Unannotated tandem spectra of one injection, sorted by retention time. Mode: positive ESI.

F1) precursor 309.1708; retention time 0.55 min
129.024 / 12%,
151.040 / 10%,
169.054 / 4%,
173.054 / 10%,
181.050 / 100%,
182.052 / 9%,
192.042 / 5%,
203.037 / 6%,
214.025 / 4%,
214.064 / 5%,
220.037 / 8%,
225.076 / 74%,
226.079 / 13%,
231.065 / 51%,
232.066 / 9%,
242.057 / 15%,
246.063 / 4%,
259.022 / 6%,
259.059 / 4%,
260.068 / 22%,
261.070 / 6%,
263.071 / 6%,
274.048 / 7%,
275.091 / 94%,
276.095 / 19%

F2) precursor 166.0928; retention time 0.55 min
91.054 / 4%,
103.054 / 100%,
104.055 / 10%,
120.080 / 83%,
121.085 / 8%

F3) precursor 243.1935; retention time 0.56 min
95.049 / 6%,
102.092 / 15%,
103.096 / 5%,
107.071 / 5%,
108.044 / 7%,
109.054 / 7%,
112.114 / 5%,
120.077 / 5%,
123.045 / 8%,
123.118 / 13%,
124.073 / 4%,
127.054 / 4%,
129.105 / 10%,
135.087 / 5%,
137.062 / 4%,
138.061 / 4%,
142.064 / 7%,
145.049 / 13%,
152.145 / 4%,
154.052 / 5%,
156.137 / 25%,
168.072 / 5%,
169.046 / 6%,
170.059 / 38%,
179.056 / 4%,
180.065 / 9%,
180.096 / 5%,
186.037 / 4%,
195.150 / 8%,
197.072 / 100%,
198.072 / 15%,
199.091 / 8%,
202.111 / 6%,
215.082 / 93%,
216.086 / 14%,
241.155 / 4%

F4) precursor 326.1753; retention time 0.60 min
107.049 / 11%,
116.071 / 4%,
120.084 / 5%,
136.062 / 10%,
148.062 / 52%,
149.067 / 4%,
160.065 / 7%,
162.055 / 5%,
175.093 / 5%,
185.081 / 5%,
202.110 / 7%,
204.124 / 8%,
220.086 / 5%,
220.121 / 100%,
221.124 / 15%,
222.125 / 7%,
251.088 / 7%,
253.112 / 5%,
306.110 / 4%,
324.122 / 4%,
326.172 / 9%

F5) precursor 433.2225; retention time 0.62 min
103.053 / 21%,
121.065 / 100%,
143.123 / 28%,
150.092 / 21%,
151.039 / 38%,
163.043 / 19%,
181.012 / 20%,
190.993 / 25%,
226.092 / 20%,
240.127 / 20%,
258.000 / 31%,
359.216 / 20%,
361.154 / 30%

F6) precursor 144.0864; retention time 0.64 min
89.035 / 5%,
91.055 / 25%,
103.054 / 6%,
104.050 / 5%,
115.054 / 100%,
116.059 / 24%,
117.058 / 49%,
118.067 / 10%,
126.047 / 5%,
127.054 / 8%,
128.062 / 7%,
129.058 / 8%,
142.065 / 18%

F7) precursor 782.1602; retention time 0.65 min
144.080 / 100%,
145.083 / 13%,
161.107 / 9%,
622.029 / 20%

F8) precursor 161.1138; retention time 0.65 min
91.053 / 8%,
103.054 / 6%,
115.054 / 29%,
116.057 / 12%,
117.061 / 27%,
118.071 / 10%,
128.053 / 5%,
142.066 / 7%,
143.073 / 73%,
144.081 / 100%,
145.084 / 15%,
155.059 / 17%

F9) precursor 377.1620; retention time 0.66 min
144.080 / 6%,
172.087 / 10%,
216.077 / 10%,
217.080 / 5%,
243.087 / 100%,
244.095 / 10%,
335.167 / 5%

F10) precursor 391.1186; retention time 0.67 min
104.052 / 6%,
110.061 / 4%,
120.084 / 4%,
123.042 / 7%,
124.084 / 4%,
136.072 / 6%,
139.040 / 9%,
149.023 / 13%,
151.040 / 6%,
153.017 / 44%,
165.017 / 4%,
165.055 / 11%,
177.055 / 6%,
179.033 / 5%,
181.046 / 6%,
191.068 / 4%,
193.052 / 6%,
195.062 / 4%,
201.060 / 4%,
209.044 / 9%,
219.064 / 5%,
221.080 / 8%,
222.049 / 5%,
223.059 / 100%,
224.065 / 9%,
247.059 / 16%,
294.160 / 6%,
303.052 / 5%

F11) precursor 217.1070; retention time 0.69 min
92.900 / 8%,
115.055 / 4%,
117.047 / 4%,
130.068 / 7%,
131.075 / 5%,
132.085 / 4%,
142.059 / 7%,
143.072 / 19%,
144.081 / 100%,
145.083 / 19%,
146.084 / 8%,
155.064 / 8%,
169.073 / 9%,
208.081 / 5%

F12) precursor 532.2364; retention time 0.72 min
231.067 / 7%,
265.086 / 7%,
275.092 / 15%,
276.091 / 5%,
293.080 / 9%,
319.083 / 7%,
342.115 / 10%,
458.121 / 5%,
473.144 / 100%,
474.080 / 5%,
474.150 / 15%

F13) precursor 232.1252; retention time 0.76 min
115.053 / 7%,
117.057 / 10%,
118.063 / 8%,
130.065 / 24%,
143.073 / 78%,
144.078 / 17%,
146.062 / 13%,
154.063 / 15%,
155.072 / 7%,
156.082 / 14%,
157.087 / 15%,
158.096 / 100%,
159.099 / 8%,
167.075 / 5%,
168.081 / 42%,
169.085 / 10%,
188.072 / 4%,
196.076 / 6%

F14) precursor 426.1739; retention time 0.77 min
136.073 / 14%,
149.059 / 27%,
158.058 / 10%,
190.069 / 12%,
193.072 / 12%,
237.105 / 10%,
242.084 / 64%,
251.081 / 10%,
254.080 / 100%,
255.096 / 20%,
259.075 / 10%,
260.091 / 60%,
267.088 / 18%,
268.095 / 10%,
272.091 / 47%,
273.095 / 28%,
283.098 / 10%,
285.104 / 37%,
286.082 / 15%,
302.105 / 30%,
303.107 / 18%,
390.133 / 46%,
407.155 / 15%,
408.149 / 80%,
409.145 / 26%

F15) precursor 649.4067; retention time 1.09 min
89.058 / 19%,
133.085 / 96%,
139.035 / 23%,
155.070 / 100%,
177.114 / 21%,
221.135 / 30%,
256.068 / 23%,
305.154 / 25%,
375.208 / 32%,
631.342 / 34%

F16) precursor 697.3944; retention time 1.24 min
133.085 / 23%,
152.975 / 22%,
242.143 / 21%,
511.141 / 24%,
602.031 / 43%,
622.027 / 100%

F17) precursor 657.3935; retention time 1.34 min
179.073 / 81%,
285.078 / 95%,
602.030 / 81%,
655.330 / 100%

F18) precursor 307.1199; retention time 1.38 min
115.054 / 5%,
142.063 / 5%,
261.102 / 100%,
262.106 / 16%

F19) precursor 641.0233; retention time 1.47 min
232.071 / 6%,
268.945 / 5%,
338.959 / 5%,
371.966 / 6%,
455.996 / 8%,
457.982 / 7%,
501.999 / 6%,
518.011 / 10%,
540.003 / 6%,
541.999 / 6%,
562.005 / 9%,
582.017 / 8%,
602.025 / 100%,
603.020 / 19%,
619.956 / 6%,
622.035 / 7%

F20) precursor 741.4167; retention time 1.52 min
379.112 / 100%,
540.015 / 99%,
622.028 / 91%

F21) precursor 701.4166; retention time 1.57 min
133.967 / 19%,
181.043 / 24%,
337.208 / 18%,
622.029 / 26%,
630.988 / 21%,
644.018 / 100%,
698.366 / 56%

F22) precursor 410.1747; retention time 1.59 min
119.089 / 8%,
134.054 / 8%,
150.983 / 14%,
181.046 / 9%,
229.065 / 8%,
242.083 / 18%,
243.072 / 12%,
244.112 / 9%,
254.084 / 27%,
259.085 / 24%,
266.071 / 8%,
267.087 / 15%,
272.047 / 9%,
272.093 / 68%,
273.098 / 21%,
285.100 / 47%,
286.106 / 28%,
291.093 / 9%,
339.226 / 30%,
351.960 / 11%,
374.133 / 31%,
375.142 / 25%,
392.146 / 100%,
393.154 / 40%

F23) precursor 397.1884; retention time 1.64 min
91.054 / 6%,
115.959 / 13%,
117.069 / 6%,
118.065 / 12%,
130.062 / 5%,
131.068 / 4%,
131.971 / 5%,
133.971 / 10%,
144.081 / 5%,
146.094 / 7%,
164.070 / 19%,
190.087 / 100%,
191.092 / 16%,
247.932 / 5%,
266.105 / 5%,
269.937 / 4%,
311.946 / 4%,
339.226 / 4%,
351.171 / 85%,
352.176 / 18%,
373.961 / 5%

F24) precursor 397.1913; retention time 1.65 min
115.958 / 4%,
117.070 / 7%,
118.064 / 22%,
131.071 / 7%,
132.077 / 5%,
133.969 / 7%,
144.079 / 7%,
146.099 / 6%,
162.094 / 4%,
164.071 / 20%,
190.087 / 100%,
191.089 / 10%,
351.171 / 90%,
352.175 / 20%

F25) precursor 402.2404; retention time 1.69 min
115.961 / 36%,
131.960 / 15%,
131.974 / 22%,
133.970 / 100%,
135.971 / 12%,
151.982 / 55%,
205.092 / 13%,
207.051 / 13%,
233.070 / 20%,
245.935 / 13%,
246.923 / 23%,
247.934 / 34%,
251.077 / 16%,
254.921 / 12%,
261.101 / 21%,
277.100 / 14%,
305.151 / 15%,
311.949 / 15%,
331.179 / 31%,
331.953 / 34%,
332.942 / 17%,
349.183 / 13%,
351.962 / 17%,
373.962 / 13%,
393.970 / 16%,
397.966 / 21%

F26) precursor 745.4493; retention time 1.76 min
138.094 / 51%,
179.087 / 56%,
180.105 / 51%,
181.049 / 66%,
218.075 / 58%,
558.013 / 54%,
622.026 / 82%,
623.532 / 56%,
664.027 / 72%,
705.984 / 100%,
742.381 / 78%

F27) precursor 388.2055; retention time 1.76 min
112.087 / 5%,
116.067 / 4%,
133.064 / 51%,
134.067 / 5%,
135.077 / 5%,
139.039 / 5%,
145.066 / 4%,
151.043 / 4%,
163.075 / 5%,
173.062 / 5%,
179.034 / 5%,
179.069 / 7%,
191.071 / 100%,
192.072 / 13%,
203.082 / 7%,
204.078 / 5%,
208.101 / 6%,
216.074 / 6%,
233.095 / 5%,
250.117 / 7%,
272.164 / 5%,
353.149 / 14%,
354.158 / 4%,
370.182 / 5%,
371.157 / 7%

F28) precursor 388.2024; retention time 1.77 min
105.072 / 6%,
107.049 / 6%,
112.087 / 4%,
133.064 / 43%,
134.069 / 9%,
137.072 / 6%,
163.073 / 5%,
179.070 / 8%,
191.070 / 100%,
192.073 / 10%,
203.080 / 4%,
221.091 / 4%,
353.151 / 11%,
370.175 / 4%,
371.161 / 9%

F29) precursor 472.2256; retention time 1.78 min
110.071 / 8%,
133.066 / 5%,
160.091 / 4%,
178.097 / 49%,
184.111 / 10%,
196.107 / 100%,
197.114 / 12%,
198.114 / 5%

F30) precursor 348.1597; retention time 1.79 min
107.049 / 24%,
108.053 / 4%,
136.061 / 100%,
137.064 / 4%,
242.107 / 18%

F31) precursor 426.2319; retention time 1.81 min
101.072 / 48%,
108.082 / 100%,
109.059 / 47%,
111.098 / 51%,
131.052 / 48%,
165.088 / 49%,
175.082 / 49%,
183.087 / 52%,
188.069 / 48%,
199.115 / 49%,
202.110 / 64%,
313.208 / 62%,
347.169 / 48%,
375.188 / 64%,
393.215 / 50%,
410.156 / 64%,
423.705 / 58%

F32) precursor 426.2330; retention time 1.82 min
151.037 / 77%,
165.119 / 62%,
177.053 / 57%,
187.139 / 56%,
191.103 / 59%,
202.120 / 79%,
233.083 / 77%,
259.092 / 57%,
267.075 / 64%,
287.147 / 55%,
295.102 / 56%,
306.155 / 59%,
331.212 / 66%,
347.180 / 86%,
349.176 / 73%,
375.207 / 99%,
391.197 / 100%,
394.219 / 74%,
400.207 / 59%,
409.146 / 61%,
419.226 / 60%,
424.216 / 61%

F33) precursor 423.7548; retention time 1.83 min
93.032 / 50%,
150.092 / 48%,
161.039 / 47%,
181.111 / 49%,
202.105 / 48%,
254.087 / 57%,
261.138 / 68%,
267.180 / 48%,
301.134 / 54%,
304.138 / 53%,
331.213 / 49%,
333.148 / 53%,
339.215 / 46%,
345.119 / 45%,
347.166 / 69%,
365.139 / 56%,
375.194 / 50%,
391.195 / 61%,
393.198 / 100%,
419.222 / 70%

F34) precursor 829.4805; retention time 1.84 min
123.041 / 87%,
123.081 / 83%,
388.056 / 88%,
481.023 / 87%,
622.025 / 98%,
644.018 / 100%

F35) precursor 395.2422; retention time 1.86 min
126.092 / 5%,
150.090 / 5%,
198.089 / 4%,
212.110 / 9%,
272.128 / 100%,
273.132 / 10%

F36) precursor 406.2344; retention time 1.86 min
89.058 / 46%,
91.049 / 26%,
124.007 / 28%,
129.104 / 43%,
147.041 / 43%,
190.084 / 26%,
215.118 / 34%,
257.112 / 32%,
287.109 / 41%,
301.172 / 26%,
310.140 / 26%,
337.208 / 41%,
339.221 / 100%,
357.233 / 29%,
404.156 / 35%

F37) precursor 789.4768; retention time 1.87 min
133.065 / 100%,
622.033 / 95%

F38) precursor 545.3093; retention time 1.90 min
87.043 / 37%,
89.058 / 30%,
95.049 / 56%,
109.067 / 38%,
111.025 / 32%,
114.102 / 43%,
120.080 / 50%,
133.086 / 57%,
155.070 / 33%,
173.086 / 30%,
217.105 / 48%,
218.095 / 31%,
261.134 / 57%,
277.097 / 39%,
288.105 / 42%,
305.159 / 78%,
316.173 / 31%,
317.097 / 32%,
337.198 / 32%,
349.182 / 54%,
373.155 / 32%,
393.205 / 95%,
394.214 / 51%,
421.202 / 48%,
437.241 / 30%,
475.210 / 33%,
494.006 / 70%,
520.211 / 42%,
520.760 / 46%,
521.255 / 60%,
542.282 / 100%,
542.778 / 75%,
543.284 / 37%

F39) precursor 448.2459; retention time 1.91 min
123.088 / 57%,
139.043 / 72%,
149.125 / 52%,
171.123 / 54%,
174.088 / 53%,
181.055 / 66%,
251.083 / 66%,
277.095 / 59%,
288.159 / 56%,
289.125 / 54%,
304.145 / 60%,
306.151 / 68%,
308.140 / 52%,
337.207 / 55%,
349.193 / 100%,
391.193 / 76%,
393.215 / 63%,
394.216 / 54%,
430.159 / 56%,
430.221 / 64%,
435.218 / 56%,
437.236 / 61%

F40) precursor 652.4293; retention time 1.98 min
100.074 / 5%,
110.067 / 4%,
121.061 / 6%,
131.084 / 4%,
138.095 / 5%,
161.095 / 10%,
161.130 / 9%,
162.093 / 4%,
165.088 / 6%,
178.123 / 6%,
179.108 / 8%,
180.103 / 5%,
253.191 / 5%,
255.209 / 42%,
256.213 / 9%,
273.224 / 5%,
301.116 / 5%,
435.278 / 14%,
436.276 / 6%,
545.345 / 14%,
574.372 / 23%,
575.376 / 14%,
592.382 / 100%,
593.390 / 37%,
594.390 / 7%,
634.389 / 20%,
635.401 / 8%

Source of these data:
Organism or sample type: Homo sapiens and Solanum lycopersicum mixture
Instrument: maXis
Material: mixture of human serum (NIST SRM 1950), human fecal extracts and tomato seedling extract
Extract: 70/30 methanol/water, SPE Oasis HLB
Serum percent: 0
Dataset: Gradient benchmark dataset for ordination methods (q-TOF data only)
